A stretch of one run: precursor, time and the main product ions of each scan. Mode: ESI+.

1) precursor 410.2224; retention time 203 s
WEAK: 72.0807, 87.0545, 114.0918, 119.0459, 120.0810, 123.0434, 186.2210, 187.1078, 187.2246, 263.1343 | MEDIUM: 207.1015 | STRONG: 136.0753, 159.1126, 165.0538, 182.0812, 224.1272

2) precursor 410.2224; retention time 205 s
WEAK: 60.0434, 86.0964, 114.0908, 120.0655, 123.0424, 133.0332, 183.0855, 186.2233, 233.1686, 250.9884 | MEDIUM: 72.0806, 187.1064, 207.1020 | STRONG: 136.0756, 159.1131, 165.0538, 182.0811, 224.1281

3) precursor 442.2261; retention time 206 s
WEAK: 87.0999, 116.0708, 119.0502, 120.0807, 169.1287, 197.1277, 227.1061, 229.1560 | MEDIUM: 277.1535, 329.1492 | STRONG: 86.0966, 136.0754, 249.1593

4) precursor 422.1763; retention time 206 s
WEAK: 191.0555, 352.1005, 354.1187, 404.1703 | STRONG: 192.0644, 353.1114

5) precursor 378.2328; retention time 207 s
WEAK: 72.0822, 107.0487, 166.0856, 192.1088, 195.1096, 233.1656, 265.1562, 279.1735, 334.1490, 360.0359, 360.2265 | MEDIUM: 86.0965, 118.0828, 378.2366 | STRONG: 185.1642, 213.1601, 219.1500, 247.1438

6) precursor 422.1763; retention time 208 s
WEAK: 191.0566, 352.1035, 354.1187 | STRONG: 192.0645, 353.1121

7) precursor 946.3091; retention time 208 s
WEAK: 135.0412, 223.1464, 263.1288, 289.0578, 291.1276, 292.0305, 315.0417, 428.1781, 430.1916, 438.0816, 644.1747, 663.1917, 774.2368, 834.2691, 910.3048, 928.3062 | MEDIUM: 662.1860 | STRONG: 946.3228

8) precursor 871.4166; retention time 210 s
WEAK: 114.0555, 131.0824, 149.0764, 268.1363, 397.1957, 561.1771, 570.2899, 811.3937 | MEDIUM: 173.0911, 303.1556, 457.2332, 475.2368, 760.3828, 853.4191 | STRONG: 285.1445, 569.2787, 587.2897, 759.3757

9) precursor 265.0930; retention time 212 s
WEAK: 140.0497, 168.0687, 179.0720, 207.0918, 217.0743, 218.0841 | MEDIUM: 205.0763, 219.0912, 247.0858 | STRONG: 167.0597, 206.0836

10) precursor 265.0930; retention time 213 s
WEAK: 81.0698, 115.0574, 140.0487, 168.0570, 182.0826, 192.0658, 218.0817, 221.0708, 247.0868 | MEDIUM: 205.0767, 207.0918, 219.0920 | STRONG: 167.0593, 206.0835

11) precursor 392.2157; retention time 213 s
WEAK: 72.0797, 150.0580, 155.1188, 173.1274, 187.2205, 227.1761, 314.1488, 374.2071 | MEDIUM: 201.1227, 293.1519, 392.2202 | STRONG: 192.1047

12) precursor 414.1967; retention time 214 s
WEAK: 69.0340, 142.0476, 149.0845, 152.0314, 173.1264, 188.0679, 204.1131, 205.0990, 234.0722, 242.0836, 245.1833, 283.1457, 368.1470, 370.1790, 396.1886 | MEDIUM: 241.1150 | STRONG: 372.1559, 414.2025

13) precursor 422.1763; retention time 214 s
WEAK: 73.0298, 176.0930, 191.0564, 205.0702, 318.0967, 336.1039, 354.1178 | MEDIUM: 192.0649, 353.1116 | STRONG: 422.1818

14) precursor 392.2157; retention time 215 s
WEAK: 150.0575, 173.1270, 199.1096, 199.1810, 203.0824, 245.1151, 246.1173, 251.1006, 261.1589, 309.1427, 349.1302, 374.2081 | MEDIUM: 201.1242, 293.1504 | STRONG: 192.1047

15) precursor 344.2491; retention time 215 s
WEAK: 90.0546, 126.0896, 231.1701, 245.1863, 323.7436 | MEDIUM: 72.0819, 86.0974, 132.1013, 199.1808, 227.1737, 344.2520 | STRONG: 185.1640, 213.1593

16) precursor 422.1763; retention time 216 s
WEAK: 107.0474, 146.0611, 186.1295, 191.0558, 203.0564, 214.1230, 247.1431, 293.1011, 294.1375, 318.1020, 319.0878, 336.1039, 354.1213, 386.1611, 404.1758 | MEDIUM: 353.1113 | STRONG: 192.0648, 422.1809

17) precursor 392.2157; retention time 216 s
WEAK: 72.0819, 86.0963, 93.0723, 158.0821, 200.1183, 243.1229, 246.1228, 251.1037, 310.0427, 348.2346, 374.2099 | MEDIUM: 201.1218, 228.1108, 233.1630, 261.1583, 279.1697, 293.1498 | STRONG: 192.1043

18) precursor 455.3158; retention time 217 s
WEAK: 72.0824, 86.0964, 129.0995, 193.0538, 199.1764, 227.1733, 245.1853, 285.1400, 313.1182, 342.2387, 395.1849, 414.0593, 438.1274, 438.1853 | MEDIUM: 211.1435, 324.2288 | STRONG: 229.1552, 455.3221

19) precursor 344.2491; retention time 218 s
WEAK: 163.1489, 211.0943, 213.1015, 241.0518, 245.1891, 272.2086, 303.0894, 322.0293, 326.0888, 326.1418, 327.0975 | MEDIUM: 132.1011, 344.2522 | STRONG: 86.0962, 185.1649, 199.1787, 213.1588, 227.1764

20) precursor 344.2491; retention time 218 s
WEAK: 90.0532, 113.0702, 132.1021, 145.0684, 176.9836, 195.0977, 213.0080, 213.1582, 231.1676, 246.0887, 302.1094, 314.0658 | MEDIUM: 72.0789, 185.1646 | STRONG: 86.0963, 199.1790

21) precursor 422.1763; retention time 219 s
WEAK: 72.0437, 169.1276, 169.9140, 176.0927, 191.0511, 193.0675, 205.0668, 247.1427, 270.0635, 306.0872, 325.1359, 335.1327, 339.1096, 354.1117, 358.0771 | MEDIUM: 192.0637, 353.1060 | STRONG: 422.1794

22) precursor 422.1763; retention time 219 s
WEAK: 120.0790, 158.0584, 172.0981, 191.0558, 200.1083, 280.1061, 284.0836, 285.1369, 291.0692, 293.1837, 310.1276, 334.0682, 354.1226, 398.1827 | MEDIUM: 205.0710, 264.0543, 422.1790 | STRONG: 192.0631

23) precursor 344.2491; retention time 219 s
WEAK: 107.0486, 152.0656, 231.2169, 271.0475, 298.1402, 299.1137, 326.1736, 327.1355 | MEDIUM: 132.1019, 231.1657, 252.0689, 326.1360, 344.2533 | STRONG: 86.0967, 185.1650, 199.1809, 213.1589, 227.1756

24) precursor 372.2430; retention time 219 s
WEAK: 132.1014, 179.0916, 268.1637, 330.0331, 369.8667 | MEDIUM: 81.9592, 126.0548, 153.0988, 158.1160, 171.1118, 290.1443, 312.1949, 354.0994, 369.9465 | STRONG: 70.0659, 174.1462, 199.1087, 271.2017

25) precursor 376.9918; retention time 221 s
WEAK: 154.9903, 221.0339, 243.0154, 278.0567, 305.9847, 318.1277 | MEDIUM: 79.0535, 153.0125, 187.1258, 229.1528, 286.0375, 313.0258, 314.0354, 342.0260 | STRONG: 197.0003, 224.9937, 321.0056, 349.0017

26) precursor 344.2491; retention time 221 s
WEAK: 91.0531, 160.1223, 200.0842, 200.1820, 234.1162, 326.1046, 326.2170, 326.2482 | MEDIUM: 185.1642, 238.0992, 262.0884, 284.1116, 309.0880 | STRONG: 86.0965, 199.1806, 213.1588, 227.1747, 231.1697

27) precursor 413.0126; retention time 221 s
WEAK: 72.0801, 120.0816, 153.0132, 154.9895, 209.0002, 314.0301, 395.0068 | MEDIUM: 196.9990, 224.9953, 321.0074, 349.0023 | STRONG: 376.9984

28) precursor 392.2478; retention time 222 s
WEAK: 120.0787, 166.0859, 186.2233, 192.1059, 228.1796, 246.1175, 293.1497, 306.1302, 375.0227, 375.1547 | MEDIUM: 86.0967, 261.1586, 279.1653, 392.2519 | STRONG: 199.1800, 227.1765, 233.1639

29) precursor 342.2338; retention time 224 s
WEAK: 86.0962, 141.1028, 185.1271, 342.2351 | MEDIUM: 116.0710, 157.1323 | STRONG: 158.1174

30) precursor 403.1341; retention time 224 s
WEAK: 70.0281, 88.1004, 183.0925, 185.1077, 191.0609, 213.0979, 217.0615, 234.1156, 235.1120, 256.1120, 258.1625, 335.0908, 359.0525, 385.1292 | MEDIUM: 147.0544, 199.0875, 229.0969 | STRONG: 257.0921

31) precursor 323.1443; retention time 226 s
WEAK: 55.0551, 71.0121, 95.0874, 109.1002, 121.1025, 131.0843, 161.0084, 163.0395, 175.0399, 175.0854, 181.1030, 259.1304, 306.0936 | MEDIUM: 107.0486, 187.0377, 189.0548, 269.1165 | STRONG: 287.1272

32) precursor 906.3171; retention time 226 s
WEAK: 112.0755, 164.1055, 180.1018, 267.1325, 277.0629, 278.0724, 279.0787, 323.0667, 435.1221, 604.1800, 640.2007, 734.2407, 860.3199, 878.3331, 889.3162 | MEDIUM: 622.1928, 888.3188 | STRONG: 906.3304

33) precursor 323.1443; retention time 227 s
WEAK: 95.0857, 175.0396, 193.0483, 207.0650, 259.1302, 269.1167 | MEDIUM: 305.1383 | STRONG: 287.1274, 323.1488

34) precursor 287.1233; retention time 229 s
WEAK: 69.0685, 95.0842, 109.1006, 120.0892, 121.0644, 187.0408, 189.0548, 191.0326, 199.0392, 201.1290, 203.0308, 213.0529, 227.0731, 240.0771, 259.1324 | MEDIUM: 175.0390, 269.1160 | STRONG: 287.1272

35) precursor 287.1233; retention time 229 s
MEDIUM: 67.0541, 69.0706, 81.0696, 95.0843, 145.1020, 173.0219, 191.0326, 199.0392, 201.0539, 205.0491, 213.0529, 269.1155 | STRONG: 55.0534, 175.0393, 187.0393, 189.0538, 203.0338, 287.1258

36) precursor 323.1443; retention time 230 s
WEAK: 95.0852, 109.1006, 187.0382, 189.0546, 259.1321, 305.1386 | MEDIUM: 175.0393, 269.1170 | STRONG: 287.1282

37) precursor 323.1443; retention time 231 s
WEAK: 95.0850, 193.0494, 261.1487 | MEDIUM: 269.1170 | STRONG: 287.1278, 305.1384

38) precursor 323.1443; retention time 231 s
WEAK: 95.0849, 109.1007, 189.0547, 193.0491, 203.0693, 259.1339, 305.1383 | MEDIUM: 175.0396, 269.1169 | STRONG: 287.1286

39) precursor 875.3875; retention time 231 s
WEAK: 136.0365, 263.1213, 419.1781, 479.2113, 573.2391, 592.2653, 703.3135, 858.3956 | STRONG: 307.1260, 591.2628

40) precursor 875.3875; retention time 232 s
WEAK: 419.1774, 479.2119, 563.2307, 573.2499, 574.2551, 592.2636, 703.3140, 748.3374, 858.3962 | STRONG: 307.1262, 591.2631

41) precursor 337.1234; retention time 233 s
WEAK: 189.0175, 255.1010, 273.1119, 283.0953, 320.1198 | MEDIUM: 301.1068 | STRONG: 319.1174, 337.1277

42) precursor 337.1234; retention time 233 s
WEAK: 81.0697, 187.0375, 189.0548, 193.0484, 199.0379, 203.0332, 205.0128, 217.0487, 229.0492, 257.1168 | MEDIUM: 175.0386, 189.0175, 255.1015, 273.1118 | STRONG: 283.0961, 301.1073, 319.1170

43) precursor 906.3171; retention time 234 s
WEAK: 70.0656, 235.1063, 239.1401, 279.0779, 338.0577, 433.1039, 462.1298, 735.2421, 794.2720, 864.3285 | MEDIUM: 278.0723, 305.0547, 340.0885, 622.1935, 734.2433, 888.3166, 889.3112 | STRONG: 906.3286

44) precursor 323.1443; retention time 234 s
WEAK: 95.0848, 175.0386, 193.0494, 207.0637, 259.1310, 269.1177 | MEDIUM: 305.1385 | STRONG: 287.1276, 323.1487

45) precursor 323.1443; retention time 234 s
WEAK: 95.0848, 109.1007, 189.0542, 193.0493, 203.0335, 203.0693, 217.0498, 227.0702, 259.1323, 305.1367 | MEDIUM: 175.0390, 269.1170 | STRONG: 287.1280

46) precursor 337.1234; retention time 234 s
WEAK: 255.1010, 283.0947 | MEDIUM: 301.1058 | STRONG: 319.1170, 337.1277

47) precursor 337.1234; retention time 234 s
WEAK: 81.0699, 175.0395, 187.0384, 189.0552, 199.0409, 203.0332, 217.0492, 229.0507, 245.1153, 257.1163, 265.0856, 337.1268 | MEDIUM: 189.0178, 255.1010, 273.1115 | STRONG: 283.0957, 301.1071, 319.1174

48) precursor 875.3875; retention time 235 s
WEAK: 136.0351, 178.0478, 235.1060, 279.0945, 401.1685, 403.1824, 419.1802, 464.2005, 479.2103, 495.1970, 563.2285, 573.2524, 703.3115, 858.3921 | MEDIUM: 592.2632 | STRONG: 307.1262, 591.2636

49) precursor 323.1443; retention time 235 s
WEAK: 95.0848, 175.0389, 193.0491, 259.1324 | MEDIUM: 269.1169 | STRONG: 287.1279, 305.1387

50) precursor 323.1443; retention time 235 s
WEAK: 95.0849, 109.1009, 187.0392, 189.0546, 193.0496, 201.0541, 203.0333, 205.0479, 217.0485, 227.0694, 259.1319, 305.1388 | MEDIUM: 175.0388, 269.1171 | STRONG: 287.1283

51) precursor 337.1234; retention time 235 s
WEAK: 193.0480, 255.0999, 273.1111, 283.0985 | MEDIUM: 301.1063 | STRONG: 319.1175, 337.1281

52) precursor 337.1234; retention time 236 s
WEAK: 81.0698, 169.1013, 187.0374, 189.0554, 191.0323, 203.0334, 217.0488, 231.1013, 265.0890, 337.1278 | MEDIUM: 175.0390, 189.0187, 255.1016, 257.1153, 273.1117 | STRONG: 283.0963, 301.1071, 319.1169

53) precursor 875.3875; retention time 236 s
WEAK: 136.0364, 197.1320, 279.0962, 290.1255, 308.1288, 403.1817, 479.2144, 480.2194, 495.2010, 574.2611, 592.2662, 858.3961 | MEDIUM: 307.1252, 419.1755 | STRONG: 591.2628

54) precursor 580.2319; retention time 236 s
WEAK: 441.1740, 458.1818 | MEDIUM: 213.1022, 562.2285, 580.2389 | STRONG: 440.1717

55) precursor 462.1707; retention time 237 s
WEAK: 200.0899, 240.0763, 256.1073, 426.1562 | MEDIUM: 171.0925, 228.0759, 246.0862, 444.1661 | STRONG: 199.0865

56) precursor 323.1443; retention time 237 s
WEAK: 175.0398, 189.0548, 193.0489, 207.0636, 217.0489, 259.1315 | MEDIUM: 269.1172 | STRONG: 287.1277, 305.1386

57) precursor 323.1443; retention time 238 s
WEAK: 95.0856, 109.1006, 187.0384, 189.0544, 193.0495, 203.0336, 217.0501, 227.0690, 259.1325, 305.1378 | MEDIUM: 175.0390, 269.1169 | STRONG: 287.1280

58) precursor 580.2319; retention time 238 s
WEAK: 441.1765, 458.1819 | MEDIUM: 213.1022, 562.2297, 580.2397 | STRONG: 440.1716

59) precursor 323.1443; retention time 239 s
WEAK: 95.0863, 175.0391, 193.0489, 207.0663, 259.1313, 269.1171 | STRONG: 287.1275, 305.1382, 323.1489

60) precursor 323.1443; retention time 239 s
WEAK: 81.0696, 95.0852, 109.1005, 187.0392, 189.0546, 193.0487, 199.0381, 203.0338, 217.0491, 227.0715, 305.1380 | MEDIUM: 175.0391, 259.1314, 269.1167 | STRONG: 287.1278

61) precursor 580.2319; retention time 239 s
WEAK: 228.0757, 441.1734, 458.1788 | MEDIUM: 213.1020, 562.2280, 580.2386 | STRONG: 440.1714

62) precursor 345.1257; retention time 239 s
WEAK: 73.0838, 87.0971, 144.1200, 160.1352, 161.1374, 171.1141, 226.0691, 283.1291, 328.1277, 343.3615 | MEDIUM: 174.1493, 175.1500 | STRONG: 327.1198, 345.1302

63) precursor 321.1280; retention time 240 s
WEAK: 43.0177, 81.0698, 91.0539, 93.0700, 111.0803, 159.0796, 175.0392, 177.0556, 189.0551, 201.0533, 203.0722, 227.0689, 243.1008, 257.1169, 267.0998 | MEDIUM: 275.1270, 285.1111 | STRONG: 303.1218

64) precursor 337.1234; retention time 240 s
WEAK: 189.0165, 193.0487, 205.0477, 221.0414, 231.0645, 239.0706, 265.0833, 273.1065, 283.0935, 296.1442, 302.1093, 320.1239 | MEDIUM: 301.1063 | STRONG: 319.1163, 337.1273

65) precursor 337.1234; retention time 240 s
WEAK: 145.0647, 169.1010, 174.0308, 205.0524, 275.1256, 275.2054, 279.0608 | MEDIUM: 187.0374, 189.0177, 189.0550, 193.0488, 217.0466, 257.1197 | STRONG: 255.1018, 273.1109, 283.0970, 301.1080, 319.1167

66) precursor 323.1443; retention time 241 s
WEAK: 95.0856, 175.0386, 189.0551, 193.0497, 207.0653, 259.1329, 261.1489, 269.1161, 277.1423 | STRONG: 287.1280, 305.1390, 323.1491

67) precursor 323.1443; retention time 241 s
WEAK: 55.0547, 67.0531, 95.0863, 109.1004, 187.0371, 189.0551, 191.0329, 193.0495, 201.0546, 203.0337, 217.0491, 227.0708, 259.1326, 305.1389, 323.1477 | MEDIUM: 175.0393, 269.1171 | STRONG: 287.1280

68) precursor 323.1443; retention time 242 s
WEAK: 95.0850, 175.0405, 193.0489, 207.0621, 259.1307, 261.1476 | MEDIUM: 269.1162 | STRONG: 287.1270, 305.1377, 323.1489

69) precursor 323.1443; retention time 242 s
WEAK: 81.0697, 95.0856, 107.0487, 109.1007, 187.0403, 189.0536, 193.0488, 201.0533, 203.0339, 217.0484, 227.0694, 259.1307, 305.1383 | MEDIUM: 175.0388, 269.1164 | STRONG: 287.1272

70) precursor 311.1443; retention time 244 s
WEAK: 109.1000, 165.0147, 167.0148, 183.0285, 191.0320, 191.0800, 193.1252, 205.0487, 207.1360, 209.0455, 233.0753, 247.1323, 265.1841, 276.1286 | MEDIUM: 223.0601, 257.1174, 293.1367 | STRONG: 275.1270

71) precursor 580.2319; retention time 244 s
WEAK: 228.0792, 458.1808, 516.2161, 544.2177, 545.2191, 576.9811 | MEDIUM: 213.1011, 563.2253 | STRONG: 440.1702, 562.2277, 580.2388

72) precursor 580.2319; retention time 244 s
WEAK: 185.1074, 214.1029, 422.1621, 563.2268 | MEDIUM: 228.0757, 544.2188, 562.2277 | STRONG: 213.1022, 440.1707

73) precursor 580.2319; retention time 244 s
WEAK: 43.0178, 58.0649, 144.0803, 168.0800, 214.1046, 240.0758, 296.1189, 327.1226, 394.1698, 422.1616 | MEDIUM: 228.0775 | STRONG: 185.1069, 213.1019

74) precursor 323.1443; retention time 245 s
WEAK: 95.0848, 175.0380, 189.0165, 189.0545, 193.0478, 201.0567, 205.0471, 207.0646, 209.0408, 219.0630, 259.1306, 277.1404 | MEDIUM: 269.1155 | STRONG: 287.1272, 305.1378, 323.1482

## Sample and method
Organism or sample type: Penicillium atrosanguineum
Mass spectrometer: 6545 Q-TOF LC/MS
Preparation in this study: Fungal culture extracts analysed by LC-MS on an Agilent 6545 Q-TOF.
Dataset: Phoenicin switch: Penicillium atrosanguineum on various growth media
